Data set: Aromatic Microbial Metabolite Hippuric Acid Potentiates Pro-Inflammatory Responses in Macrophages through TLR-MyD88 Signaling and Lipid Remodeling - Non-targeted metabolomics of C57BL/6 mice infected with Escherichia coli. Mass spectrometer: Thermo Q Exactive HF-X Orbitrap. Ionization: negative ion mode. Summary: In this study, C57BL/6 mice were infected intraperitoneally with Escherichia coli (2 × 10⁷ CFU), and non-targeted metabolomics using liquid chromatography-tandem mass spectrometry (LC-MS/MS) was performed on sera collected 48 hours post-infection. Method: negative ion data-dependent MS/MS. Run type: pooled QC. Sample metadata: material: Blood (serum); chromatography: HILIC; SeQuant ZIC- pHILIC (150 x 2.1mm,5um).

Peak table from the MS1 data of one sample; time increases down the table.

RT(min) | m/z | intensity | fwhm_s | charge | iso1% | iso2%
6.57 | 91.0221 | 1.7e6 | 3 | - | - | -
6.57 | 136.0403 | 4.9e5 | 13 | - | - | -
6.57 | 99.9258 | 3.6e5 | 11 | - | - | -
6.58 | 89.0245 | 4.9e6 | 9 | - | - | -
6.58 | 199.0379 | 4.4e6 | 14 | 1 | 6 | 18
6.58 | 137.8918 | 2.2e6 | 5 | - | - | -
6.58 | 95.9802 | 8.9e5 | 20 | - | - | -
6.60 | 180.8422 | 2.4e6 | 11 | - | - | -
6.60 | 154.0576 | 1.4e6 | 6 | - | - | -
6.60 | 657.3231 | 3.3e5 | 9 | 1 | 32 | -
6.61 | 75.0088 | 2.1e6 | 34 | - | - | -
6.61 | 76.9701 | 1.1e6 | 15 | - | - | -
6.61 | 273.8834 | 4.7e5 | 35 | - | - | -
6.61 | 298.9632 | 3.1e5 | 36 | - | - | -
6.63 | 91.0221 | 1.7e6 | 5 | - | - | -
6.63 | 179.0212 | 5.5e5 | 32 | - | - | -
6.64 | 137.8917 | 3.3e6 | 3 | - | - | -
6.66 | 272.8835 | 2.6e6 | 40 | - | - | -
6.66 | 115.9207 | 5.0e5 | 33 | - | - | -
6.66 | 150.0395 | 3.3e5 | 18 | - | - | -
6.69 | 154.0576 | 2.0e6 | 8 | - | - | -
6.69 | 143.9156 | 1.6e6 | 4 | - | - | -
6.69 | 201.8021 | 1.6e6 | 6 | - | - | -
6.69 | 255.8223 | 4.3e5 | 7 | - | - | -
6.69 | 257.8194 | 3.4e5 | 7 | - | - | -
6.69 | 198.8085 | 3.2e5 | 5 | - | - | -
6.70 | 84.0091 | 2.0e6 | 12 | - | - | -
6.70 | 96.9774 | 6.2e5 | 176 | - | - | -
6.70 | 350.8608 | 3.3e5 | 35 | - | - | -
6.71 | 157.1234 | 1.8e6 | 52 | - | - | -
6.73 | 105.9894 | 2.5e6 | 14 | - | - | -
6.73 | 160.8420 | 1.1e6 | 7 | - | - | -
6.73 | 162.8392 | 9.1e5 | 9 | - | - | -
6.73 | 254.8823 | 6.1e5 | 23 | - | - | -
6.73 | 99.9258 | 4.1e5 | 9 | - | - | -
6.73 | 174.8396 | 3.4e5 | 3 | - | - | -
6.73 | 134.8818 | 3.3e5 | 9 | - | - | -
6.74 | 199.0379 | 4.1e6 | 12 | - | - | -
6.74 | 138.0196 | 2.1e6 | 4 | - | - | -
6.74 | 91.0221 | 1.6e6 | 60 | - | - | -
6.74 | 76.9701 | 1.1e6 | 13 | - | - | -
6.74 | 316.8903 | 3.9e5 | 16 | - | - | -
6.74 | 308.0779 | 3.3e5 | 18 | - | - | -
6.75 | 105.9895 | 2.1e6 | 6 | - | - | -
6.77 | 80.9168 | 1.4e6 | 15 | - | - | -
6.78 | 93.0346 | 4.2e6 | 9 | - | - | -
6.78 | 115.0764 | 1.2e6 | 63 | - | - | -
6.81 | 155.8657 | 1.6e6 | 9 | - | - | -
6.84 | 134.9070 | 4.0e5 | 10 | - | - | -
6.86 | 84.0091 | 2.1e6 | 7 | - | - | -
6.87 | 193.8158 | 6.0e6 | 7 | - | - | -
6.87 | 173.0568 | 2.9e6 | 6 | - | - | -
6.87 | 143.9156 | 2.1e6 | 3 | - | - | -
6.87 | 172.8426 | 2.1e6 | 4 | - | - | -
6.87 | 174.8396 | 1.8e6 | 4 | - | - | -
6.87 | 213.8799 | 1.7e6 | 3 | - | - | -
6.87 | 172.9580 | 1.2e6 | 3 | - | - | -
6.87 | 154.8687 | 1.1e6 | 3 | - | - | -
6.87 | 157.8627 | 1.0e6 | 3 | - | - | -
6.87 | 156.8658 | 7.1e5 | 3 | - | - | -
6.87 | 99.9258 | 6.2e5 | 3 | - | - | -
6.87 | 215.8770 | 5.4e5 | 7 | - | - | -
6.87 | 151.8742 | 5.0e5 | 3 | - | - | -
6.87 | 177.9031 | 4.1e5 | 5 | - | - | -
6.88 | 196.9027 | 3.2e5 | 34 | - | - | -
6.90 | 93.0346 | 3.5e6 | 3 | - | - | -
6.91 | 242.0785 | 1.4e6 | 11 | 1 | 9 | -
6.91 | 134.9072 | 3.7e5 | 7 | - | - | -
6.91 | 230.1035 | 3.4e5 | 7 | - | - | -
6.92 | 173.0568 | 4.5e6 | 7 | 1 | 7 | -
6.92 | 259.1301 | 3.6e6 | 7 | 1 | 12 | -
6.92 | 152.9959 | 2.9e6 | 19 | - | - | -
6.92 | 102.0560 | 1.3e6 | 49 | - | - | -
6.92 | 105.0193 | 6.0e5 | 31 | - | - | -
6.94 | 195.9059 | 2.2e6 | 50 | - | - | -
6.94 | 278.0551 | 8.5e5 | 11 | 1 | 15 | 39
6.94 | 197.0820 | 5.0e5 | 9 | - | - | -
6.94 | 99.9258 | 3.6e5 | 3 | - | - | -
6.94 | 155.0463 | 3.2e5 | 12 | - | - | -
6.95 | 93.0346 | 3.5e6 | 10 | - | - | -
6.97 | 153.0306 | 9.6e5 | 6 | - | - | -
6.97 | 145.0618 | 3.5e5 | 8 | - | - | -
6.98 | 153.8686 | 5.9e6 | 6 | - | - | -
6.98 | 160.8421 | 4.9e6 | 5 | - | - | -
6.98 | 162.8391 | 4.8e6 | 6 | - | - | -
6.98 | 105.9894 | 3.5e6 | 7 | - | - | -
6.98 | 92.9280 | 2.2e6 | 16 | - | - | -
6.98 | 201.8022 | 1.5e6 | 4 | - | - | -
6.98 | 78.9189 | 1.4e6 | 11 | - | - | -
6.98 | 164.8361 | 1.2e6 | 6 | - | - | -
6.98 | 116.0506 | 1.2e6 | 13 | - | - | -
6.98 | 90.0098 | 8.4e5 | 76 | - | - | -
6.98 | 167.8367 | 6.0e5 | 16 | - | - | -
6.98 | 143.9156 | 5.7e5 | 5 | - | - | -
6.98 | 157.8626 | 5.0e5 | 5 | - | - | -
6.98 | 105.9700 | 4.7e5 | 41 | - | - | -
6.98 | 111.0000 | 3.8e5 | 55 | - | - | -
6.98 | 169.8336 | 3.8e5 | 20 | - | - | -
6.98 | 126.9050 | 3.7e5 | 36 | - | - | -
6.98 | 151.8742 | 3.5e5 | 7 | - | - | -
6.98 | 78.9591 | 3.2e5 | 46 | - | - | -
7.00 | 495.1199 | 3.6e5 | 10 | 1 | 30 | -
7.01 | 153.0306 | 1.2e6 | 5 | - | - | -
7.01 | 348.0874 | 6.6e5 | 12 | - | - | -
7.01 | 261.0414 | 6.4e5 | 14 | 1 | 14 | 39
7.03 | 89.0245 | 4.6e6 | 23 | - | - | -
7.03 | 256.0596 | 1.7e6 | 21 | - | - | -
7.03 | 192.9115 | 7.6e5 | 49 | - | - | -
7.03 | 298.0935 | 6.9e5 | 8 | 1 | 17 | -
7.03 | 300.0397 | 5.3e5 | 28 | - | - | -
7.03 | 258.0565 | 4.9e5 | 20 | - | - | -
7.03 | 294.9936 | 4.1e5 | 24 | - | - | -
7.03 | 99.9258 | 3.7e5 | 5 | - | - | -
7.03 | 142.0661 | 3.7e5 | 12 | - | - | -
7.04 | 293.1147 | 2.9e6 | 7 | 1 | 16 | -
7.04 | 105.9894 | 2.2e6 | 9 | - | - | -
7.04 | 239.0595 | 1.8e6 | 12 | 1 | 12 | 34
7.04 | 181.0368 | 6.6e5 | 7 | - | - | -
7.04 | 187.0977 | 6.1e5 | 9 | - | - | -
7.06 | 179.0562 | 2.2e6 | 4 | - | - | -
7.06 | 76.9701 | 9.8e5 | 36 | - | - | -
7.07 | 136.8983 | 9.2e5 | 12 | - | - | -
7.08 | 135.0299 | 2.9e6 | 10 | - | - | -
7.08 | 96.9771 | 5.3e5 | 4 | - | - | -
7.10 | 116.0717 | 4.4e6 | 4 | - | - | -
7.10 | 179.0562 | 3.1e6 | 4 | 1 | 6 | -
7.10 | 197.8081 | 1.8e6 | 4 | - | - | -
7.10 | 195.8110 | 1.2e6 | 4 | - | - | -
7.10 | 632.1743 | 3.7e5 | 47 | - | - | -
7.11 | 269.0549 | 9.2e5 | 11 | - | - | -
7.11 | 171.1027 | 4.7e5 | 10 | - | - | -
7.11 | 134.9073 | 4.2e5 | 7 | - | - | -
7.11 | 134.9032 | 3.4e5 | 5 | - | - | -
7.11 | 271.0520 | 3.2e5 | 11 | - | - | -
7.13 | 149.0455 | 2.1e6 | 8 | - | - | -
7.13 | 235.9538 | 4.1e5 | 33 | - | - | -
7.14 | 119.0350 | 1.2e6 | 8 | - | - | -
7.14 | 146.0823 | 8.3e5 | 14 | 1 | 9 | -
7.16 | 178.0544 | 4.4e5 | 41 | - | - | -
7.16 | 134.9031 | 3.7e5 | 11 | - | - | -
7.17 | 134.8916 | 1.3e6 | 8 | - | - | -
7.17 | 208.9860 | 6.9e5 | 44 | - | - | -
7.17 | 160.8421 | 5.5e5 | 3 | - | - | -
7.17 | 96.9772 | 5.1e5 | 4 | - | - | -
7.17 | 162.8391 | 4.6e5 | 3 | - | - | -
7.18 | 210.9318 | 3.8e6 | 15 | - | - | -
7.18 | 84.0091 | 1.9e6 | 27 | - | - | -
7.18 | 130.9573 | 1.5e6 | 31 | - | - | -
7.18 | 170.9970 | 8.0e5 | 34 | - | - | -
7.18 | 135.3518 | 5.1e5 | 31 | - | - | -
7.18 | 132.9544 | 5.1e5 | 32 | - | - | -
7.18 | 99.9258 | 4.9e5 | 9 | - | - | -
7.18 | 474.2108 | 4.1e5 | 10 | 2 | 52 | -
7.18 | 242.1037 | 3.4e5 | 33 | - | - | -
7.20 | 105.9894 | 2.6e6 | 22 | - | - | -
7.20 | 315.0726 | 6.3e5 | 8 | 1 | 18 | -
7.20 | 118.9182 | 5.8e5 | 45 | - | - | -
7.20 | 188.0930 | 5.7e5 | 32 | - | - | -
7.20 | 172.9580 | 4.8e5 | 29 | - | - | -
7.20 | 185.0223 | 4.4e5 | 26 | - | - | -
7.20 | 157.0870 | 3.2e5 | 7 | - | - | -
7.21 | 217.1083 | 1.8e6 | 7 | 1 | 10 | -
7.21 | 228.9936 | 1.2e6 | 45 | - | - | -
7.21 | 189.0350 | 3.8e5 | 13 | - | - | -
7.23 | 89.0245 | 4.4e6 | 6 | - | - | -
7.23 | 286.9122 | 1.5e6 | 16 | - | - | -
7.23 | 147.0299 | 1.3e6 | 37 | - | - | -
7.23 | 187.0380 | 1.3e6 | 12 | - | - | -
7.23 | 650.1408 | 1.1e6 | 30 | 1 | 39 | 35
7.23 | 136.8982 | 9.6e5 | 4 | - | - | -
7.23 | 232.9249 | 8.6e5 | 15 | - | - | -
7.23 | 209.9343 | 8.6e5 | 31 | 1 | 16 | 38
7.23 | 255.0352 | 6.3e5 | 11 | - | - | -
7.23 | 154.0371 | 4.8e5 | 29 | - | - | -
7.23 | 267.1089 | 4.5e5 | 6 | - | - | -
7.23 | 316.9812 | 4.5e5 | 8 | - | - | -
7.23 | 311.9123 | 3.8e5 | 26 | - | - | -
7.23 | 115.9207 | 3.2e5 | 21 | - | - | -
7.23 | 333.0125 | 3.2e5 | 9 | - | - | -
7.24 | 92.9280 | 1.9e6 | 10 | - | - | -
7.24 | 212.0236 | 9.7e5 | 7 | - | - | -
7.24 | 239.0039 | 8.7e5 | 9 | - | - | -
7.24 | 288.9092 | 6.4e5 | 16 | - | - | -
7.24 | 336.8988 | 5.1e5 | 33 | 1 | 29 | 16
7.24 | 287.1251 | 3.8e5 | 7 | - | - | -
7.28 | 343.0787 | 4.7e5 | 9 | - | - | -
7.30 | 226.9967 | 3.9e6 | 43 | - | - | -
7.30 | 122.0855 | 1.7e6 | 9 | - | - | -
7.30 | 142.9986 | 5.0e5 | 28 | - | - | -
7.30 | 289.0700 | 4.1e5 | 12 | - | - | -
7.31 | 173.0092 | 3.4e6 | 5 | 1 | 7 | -
7.31 | 134.4399 | 5.1e5 | 22 | - | - | -
7.33 | 136.8983 | 1.1e6 | 12 | - | - | -
7.33 | 181.0290 | 1.0e6 | 9 | - | - | -
7.33 | 132.0302 | 6.1e5 | 8 | - | - | -
7.33 | 163.0249 | 5.6e5 | 11 | - | - | -
7.33 | 194.0420 | 5.4e5 | 7 | - | - | -
7.34 | 199.8051 | 4.5e6 | 3 | - | - | -
7.34 | 160.8421 | 4.4e6 | 3 | - | - | -
7.34 | 162.8392 | 4.1e6 | 3 | - | - | -
